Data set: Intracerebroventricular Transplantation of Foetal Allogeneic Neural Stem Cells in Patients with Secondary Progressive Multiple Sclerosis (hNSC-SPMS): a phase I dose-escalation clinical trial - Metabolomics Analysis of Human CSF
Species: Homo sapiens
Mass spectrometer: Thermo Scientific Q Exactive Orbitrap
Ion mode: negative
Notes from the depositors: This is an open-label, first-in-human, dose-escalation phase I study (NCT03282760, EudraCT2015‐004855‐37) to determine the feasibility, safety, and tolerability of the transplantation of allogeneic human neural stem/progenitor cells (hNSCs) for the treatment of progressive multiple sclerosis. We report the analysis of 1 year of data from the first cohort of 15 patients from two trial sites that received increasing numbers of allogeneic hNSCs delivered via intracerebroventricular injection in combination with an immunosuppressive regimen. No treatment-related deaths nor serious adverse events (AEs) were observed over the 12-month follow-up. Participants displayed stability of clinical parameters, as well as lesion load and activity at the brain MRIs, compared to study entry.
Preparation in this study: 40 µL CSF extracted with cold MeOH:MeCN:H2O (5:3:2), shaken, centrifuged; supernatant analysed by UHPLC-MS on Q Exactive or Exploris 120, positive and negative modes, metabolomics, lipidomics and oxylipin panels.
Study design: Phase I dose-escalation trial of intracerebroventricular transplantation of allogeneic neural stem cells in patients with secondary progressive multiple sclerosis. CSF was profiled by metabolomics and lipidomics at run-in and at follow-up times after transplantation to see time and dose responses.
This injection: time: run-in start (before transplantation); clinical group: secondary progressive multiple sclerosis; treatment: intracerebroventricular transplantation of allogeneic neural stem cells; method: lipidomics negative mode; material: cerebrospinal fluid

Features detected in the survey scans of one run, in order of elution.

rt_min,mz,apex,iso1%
0.47,218.0932,2.1e4,-
0.47,226.1195,1.7e4,-
0.48,381.0095,4.3e4,-
0.48,192.9579,1.8e4,-
0.48,219.1135,2.6e4,-
0.48,237.1357,2.0e4,-
0.48,178.9775,1.9e4,-
0.48,292.1671,1.6e4,-
0.48,306.1826,1.5e4,-
0.48,224.1037,1.4e4,-
0.48,241.1193,1.4e4,-
0.48,241.1094,1.4e4,-
0.48,245.1407,1.4e4,-
0.48,304.1671,1.2e4,-
0.49,150.0663,1.1e5,-
0.49,149.0710,9.1e4,-
0.49,190.0979,8.2e4,-
0.49,181.0975,8.1e4,-
0.49,163.0868,7.8e4,-
0.49,176.0822,7.3e4,-
0.49,140.0706,7.3e4,-
0.49,167.0817,6.9e4,-
0.49,204.1138,5.8e4,-
0.49,262.1560,3.5e4,-
0.49,161.0711,3.5e4,-
0.49,125.0708,3.1e4,-
0.49,280.1669,2.2e4,-
0.49,177.0662,2.0e4,-
0.49,175.0617,1.9e4,-
0.49,251.1403,1.9e4,-
0.49,233.1043,1.9e4,-
0.49,226.1444,1.7e4,-
0.49,274.1565,1.7e4,-
0.49,244.1203,1.7e4,-
0.49,184.1084,1.6e4,-
0.49,147.0667,1.6e4,-
0.49,207.1245,1.6e4,-
0.49,258.1359,1.5e4,-
0.49,201.0776,1.4e4,-
0.49,291.1470,1.4e4,-
0.49,171.0767,1.4e4,-
0.49,207.0882,1.3e4,-
0.49,258.1249,1.1e4,-
0.49,293.1624,1.1e4,-
0.50,188.0823,5.2e4,-
0.50,191.0820,4.1e4,-
0.50,321.1198,2.8e4,-
0.50,250.1196,2.7e4,-
0.50,433.0194,2.0e4,-
0.50,221.1042,1.8e4,-
0.50,301.1671,1.7e4,-
0.50,140.0818,1.6e4,-
0.50,240.1354,1.5e4,-
0.50,173.0824,1.5e4,-
0.51,185.0824,1.5e4,-
0.51,152.9671,2.4e4,-
0.51,247.0313,2.0e4,-
0.51,204.0774,1.3e4,-
0.51,292.0112,1.2e4,-
0.52,225.0617,9.9e4,-
0.52,139.0502,1.5e4,-
0.52,307.9317,1.2e4,-
0.52,320.9276,1.2e4,-
0.52,246.1357,1.0e4,-
0.53,150.9878,6.8e4,-
0.53,209.0667,4.2e4,-
0.53,242.0378,3.1e4,-
0.53,187.0870,1.9e4,-
0.53,310.9315,1.8e4,-
0.53,324.9255,1.3e4,-
0.53,323.9266,1.3e4,-
0.53,635.0000,1.0e4,-
0.54,305.0312,5.4e4,-
0.54,326.9264,1.7e4,-
0.54,168.9985,1.1e4,-
0.54,158.9381,3.0e4,-
0.54,243.0357,2.7e4,-
0.54,223.3755,1.9e4,-
0.54,168.1134,1.8e4,-
0.54,165.2612,1.8e4,-
0.54,164.8175,1.7e4,-
0.54,141.1906,1.6e4,-
0.54,227.0219,1.5e4,-
0.54,276.1356,1.3e4,-
0.54,151.0126,1.3e4,-
0.55,181.0351,3.6e4,-
0.55,143.9904,1.6e4,-
0.55,178.9720,1.0e4,-
0.56,351.0164,2.0e4,-
0.56,247.0440,1.0e4,-
0.56,298.1774,8.6e3,-
0.57,230.1044,1.3e4,-
0.57,281.1510,1.2e4,-
0.57,221.0665,1.1e4,-
0.57,151.0696,9.0e3,-
0.58,282.9952,1.2e4,-
0.58,265.1309,1.1e4,-
0.58,173.0924,9.3e3,-
0.59,137.0709,1.1e5,-
0.59,209.0929,2.4e4,-
0.59,302.1623,1.1e4,-
0.59,294.1462,1.0e4,-
0.59,238.1197,1.8e4,-
0.59,317.0371,1.1e4,-
0.60,210.0881,9.4e3,-
0.60,233.1405,9.3e3,-
0.60,154.1057,8.3e3,-
0.61,185.1288,1.2e4,-
0.61,189.1239,9.3e3,-
0.61,137.0345,1.1e4,-
0.61,282.1826,9.4e3,-
0.61,178.0867,9.2e3,-
0.61,209.1041,8.4e3,-
0.61,285.1360,8.3e3,-
0.62,212.1036,3.3e4,-
0.62,142.0499,1.0e4,-
0.62,203.0821,8.2e3,-
0.63,179.0706,9.0e3,-
0.63,284.9910,8.8e3,-
0.63,374.0455,8.7e3,-
0.64,269.0132,2.3e4,-
0.64,746.1374,1.1e4,-
0.64,169.0974,6.6e4,-
0.64,262.1199,1.1e4,-
0.64,186.0776,9.6e3,-
0.64,129.0545,9.2e3,-
0.65,157.0511,2.0e4,-
0.65,182.1179,9.7e3,-
0.66,257.1407,1.1e4,-
0.66,170.0716,1.1e4,-
0.66,413.0033,1.0e4,-
0.66,327.1928,9.9e3,-
0.66,194.1180,9.2e3,-
0.66,230.0934,9.2e3,-
0.66,165.0854,1.0e4,-
0.66,201.1240,9.7e3,-
0.66,210.0880,9.5e3,-
0.66,163.0504,9.5e3,-
0.66,552.9989,8.7e3,-
0.66,323.0213,8.4e3,-
0.67,134.0712,1.1e4,-
0.67,263.1403,1.1e4,-
0.67,231.1137,9.4e3,-
0.67,177.0856,8.4e3,-
0.67,211.1336,7.8e3,-
0.68,286.9343,1.1e4,-
0.68,187.1081,8.9e3,-
0.68,176.0921,1.2e4,-
0.68,293.1623,1.1e4,-
0.68,226.1084,8.5e3,-
0.69,240.0640,1.7e4,-
0.69,246.1356,1.0e4,-
0.70,147.0553,3.0e4,-
0.70,219.0884,1.2e4,-
0.70,279.1465,9.9e3,-
0.70,304.1670,9.5e3,-
0.70,246.9395,6.9e3,-
0.70,162.8925,1.1e5,-
0.70,242.1397,1.2e4,-
0.70,134.0600,9.0e3,-
0.70,212.0932,8.7e3,-
0.70,324.1931,7.1e3,-
0.71,173.1175,9.4e3,-
0.71,298.1774,8.4e3,-
0.72,127.0865,3.9e4,-
0.72,170.0927,1.5e4,-
0.72,310.1776,1.3e4,-
0.72,146.0813,1.2e4,-
0.72,198.0774,9.7e3,-
0.72,192.9581,9.1e3,-
0.72,327.1928,8.9e3,-
0.72,271.2282,8.8e3,-
0.72,198.9413,8.1e3,-
0.72,172.0872,7.8e3,-
0.73,288.1820,7.5e3,-
0.73,281.1874,8.1e3,-
0.73,255.1249,8.0e3,-
0.74,189.0663,9.6e3,-
0.75,200.1287,1.1e4,-
0.75,400.9985,1.0e4,-
0.75,221.0929,9.7e3,-
0.75,200.0928,9.2e3,-
0.75,158.0352,8.7e3,-
0.75,288.1468,8.6e3,-
0.75,209.1040,7.9e3,-
0.75,274.1315,7.7e3,-
0.75,291.1467,1.1e4,-
0.75,271.1666,1.0e4,-
0.75,170.0716,9.8e3,-
0.75,272.1408,9.7e3,-
0.75,244.1554,9.0e3,-
0.75,372.0661,8.4e3,-
0.76,160.8918,7.7e4,-
0.76,746.1375,9.7e3,-
0.76,230.1298,8.2e3,-
0.76,194.8827,7.5e3,-
0.76,172.0508,7.0e3,-
0.77,161.8932,4.8e4,-
0.77,204.9034,2.9e4,-
0.78,320.1982,9.3e3,-
0.78,179.0706,8.9e3,-
0.78,276.1467,8.5e3,-
0.78,164.0900,8.1e3,-
0.78,201.1240,7.4e3,-
0.78,202.9028,1.9e4,-
0.78,146.0237,1.0e4,-
0.78,191.1013,8.8e3,-
0.79,202.9391,1.2e4,-
0.79,290.1514,1.0e4,-
0.79,225.1857,1.0e4,-
0.79,186.0666,9.4e3,-
0.79,228.1140,9.1e3,-
0.79,154.1057,8.9e3,-
0.79,130.0861,8.7e3,-
0.79,237.9928,7.8e3,-
0.80,159.8929,7.2e4,-
0.80,156.8939,6.6e4,-
0.80,158.8922,4.3e4,-
0.80,166.9742,9.6e3,-
0.80,271.2282,9.2e3,-
0.80,286.9342,9.1e3,-
0.80,327.1929,8.5e3,-
0.80,149.0598,8.0e3,-
0.80,214.1085,9.4e3,-
0.80,367.0292,8.8e3,-
0.80,238.8918,8.4e3,-
0.82,671.0996,8.2e3,-
0.82,198.9049,1.8e4,-
0.82,206.9057,1.3e4,-
0.82,151.0696,9.8e3,-
0.82,210.1325,8.0e3,-
0.82,150.0744,6.6e3,-
0.83,213.1241,2.1e4,-
0.83,138.0662,1.3e4,-
0.83,222.0883,1.1e4,-
0.83,182.1009,9.5e3,-
0.83,187.0618,9.2e3,-
0.83,257.1406,9.1e3,-
0.83,170.0716,8.7e3,-
0.83,191.9832,7.6e3,-
0.83,244.1091,6.9e3,-
0.84,132.0556,3.5e4,-
0.84,135.0552,2.8e4,-
0.84,178.0614,1.5e4,-
0.84,256.1203,1.1e4,-
0.84,298.1773,9.1e3,-
0.84,164.8946,4.4e4,-
0.84,168.9985,9.1e3,-
0.84,285.1359,9.0e3,-
0.84,524.1355,8.8e3,-
0.84,337.2365,7.1e3,-
0.85,265.1673,9.0e3,-
0.85,210.0880,8.6e3,-
0.85,190.0616,7.9e3,-
0.85,299.1513,7.2e3,-
0.86,264.9521,2.5e4,-
0.87,169.0610,1.7e4,-
0.87,131.0352,1.1e4,-
0.87,198.0771,1.0e4,-
0.87,182.1179,8.7e3,-
0.87,291.1828,8.6e3,-
0.87,209.0667,7.8e3,-
0.87,194.8827,7.4e3,-
0.87,172.0872,9.8e3,-
0.87,242.1045,9.3e3,-
0.87,201.1240,9.0e3,-
0.87,238.8917,8.4e3,-
0.87,133.0507,8.0e3,-
0.88,177.0770,3.4e4,-
0.88,447.0824,1.2e4,-
0.88,165.0773,1.1e4,-
0.88,209.1040,9.2e3,-
0.88,282.1825,7.9e3,-
0.88,189.9789,7.5e3,-
0.88,183.0665,7.0e3,-
0.89,296.1617,1.2e4,-
0.89,164.0901,8.2e3,-
0.89,162.0481,7.2e3,-
0.89,252.1718,7.0e3,-
0.89,151.0867,5.1e4,-
0.89,282.1462,1.0e4,-
0.89,186.0666,8.5e3,-
0.89,316.1779,6.9e3,-
0.90,258.1249,8.6e3,-
0.90,163.0504,8.5e3,-
0.90,184.1166,7.9e3,-
0.90,320.1981,7.6e3,-
0.90,232.1553,7.1e3,-
0.91,293.1762,9.8e3,-
0.92,187.1081,9.7e3,-
0.92,201.9403,8.6e3,-
0.92,244.1554,8.5e3,-
0.92,257.2397,1.2e4,-
0.92,217.0980,1.2e4,-
0.92,315.1926,8.7e3,-
0.92,155.0704,6.8e3,-
0.93,255.1966,2.0e4,-
0.93,257.1759,6.8e3,-
0.93,208.0975,9.8e3,-
0.93,136.0392,9.4e3,-
0.93,236.8704,9.3e3,-
0.93,272.1408,9.1e3,-
0.93,302.1623,8.5e3,-
0.93,207.0771,8.2e3,-
0.93,146.0237,8.0e3,-
0.93,159.1017,7.5e3,-
0.93,319.1776,7.1e3,-
0.94,234.8719,1.2e4,-
0.94,291.1466,1.0e4,-
0.94,229.1189,9.7e3,-
0.94,225.1857,7.0e3,-
0.94,214.1891,6.3e3,-
0.95,466.1116,7.6e3,-
0.96,242.8729,9.7e3,-
0.96,156.0769,6.7e3,-
0.96,237.9925,8.9e3,-
0.97,201.9038,2.0e4,-
0.97,256.1304,8.4e3,-
0.98,200.9033,1.3e4,-
0.98,372.0660,8.3e3,-
0.98,194.8827,8.0e3,-
0.98,237.1608,7.9e3,-
0.98,229.1443,7.7e3,-
0.98,230.1298,7.5e3,-
0.98,190.0616,7.2e3,-
0.99,524.1352,8.7e3,-
0.99,209.1041,8.4e3,-
0.99,200.0928,8.3e3,-
0.99,134.0600,8.1e3,-
0.99,215.1398,7.5e3,-
0.99,265.1309,6.6e3,-
1.00,240.0638,2.1e4,-
1.00,318.9953,9.6e3,-
1.00,426.0224,9.5e3,-
1.00,226.1084,9.2e3,-
1.00,232.1553,8.5e3,-
1.00,195.1385,7.9e3,-
1.00,279.1465,7.5e3,-
1.00,130.0861,6.9e3,-
1.00,186.0775,8.5e3,-
1.00,290.1514,8.5e3,-
1.00,329.0217,8.2e3,-
1.01,375.0246,9.3e3,-
1.01,244.1555,8.0e3,-
1.01,189.0663,7.3e3,-
1.01,150.0744,6.9e3,-
1.02,255.0548,1.3e4,-
1.02,400.9986,8.6e3,-
1.02,253.8662,8.1e3,-
1.02,425.0406,7.9e3,-
1.03,243.1349,1.0e4,-
1.03,235.9788,8.1e3,-
1.03,240.8706,2.2e4,-
1.03,399.0401,1.2e4,-
1.03,219.0070,1.2e4,-
1.03,201.9404,8.6e3,-
1.03,129.0545,8.3e3,-
1.03,156.9899,7.7e3,-
1.04,319.0337,5.3e4,-
1.04,275.1144,2.9e4,-
1.04,214.1084,8.8e3,-
1.04,466.1111,8.2e3,-
1.06,209.0666,9.1e3,-
1.06,229.1191,7.4e3,-
1.07,281.2489,1.3e4,-
1.07,227.0934,8.3e3,-
1.07,184.1166,7.4e3,-
1.08,159.9747,9.5e3,-
1.08,320.0338,8.6e3,-
1.08,345.0344,1.4e4,-
1.08,160.9345,1.2e4,-
1.08,226.1082,9.1e3,-
1.09,447.0642,1.7e4,-
1.09,179.1182,1.1e4,-
1.09,189.1239,1.1e4,-
1.10,242.2206,2.0e4,-
1.10,233.1293,1.8e4,-
1.11,153.1023,8.9e4,-
1.11,159.0139,4.0e4,-
1.11,186.1129,2.8e4,-
1.11,144.0656,2.3e4,-
1.11,224.1284,2.3e4,-
1.11,195.0771,1.9e4,-
1.11,203.9042,1.6e4,-
1.11,156.1020,1.6e4,-
1.11,222.6836,1.2e5,-
1.11,149.0709,7.1e4,-
1.11,211.1084,6.0e4,-
1.11,197.1290,4.5e4,-
1.11,153.0659,4.3e4,-
1.11,130.0399,3.2e4,-
1.11,143.0702,3.0e4,-
1.11,214.1444,2.5e4,-
1.11,131.0603,2.2e4,-
1.11,145.0759,2.0e4,-
1.11,212.1402,1.9e4,-
1.11,134.0348,1.8e4,-
1.11,200.0823,1.7e4,-
1.11,183.1380,1.1e4,-
1.12,261.0417,8.3e4,-
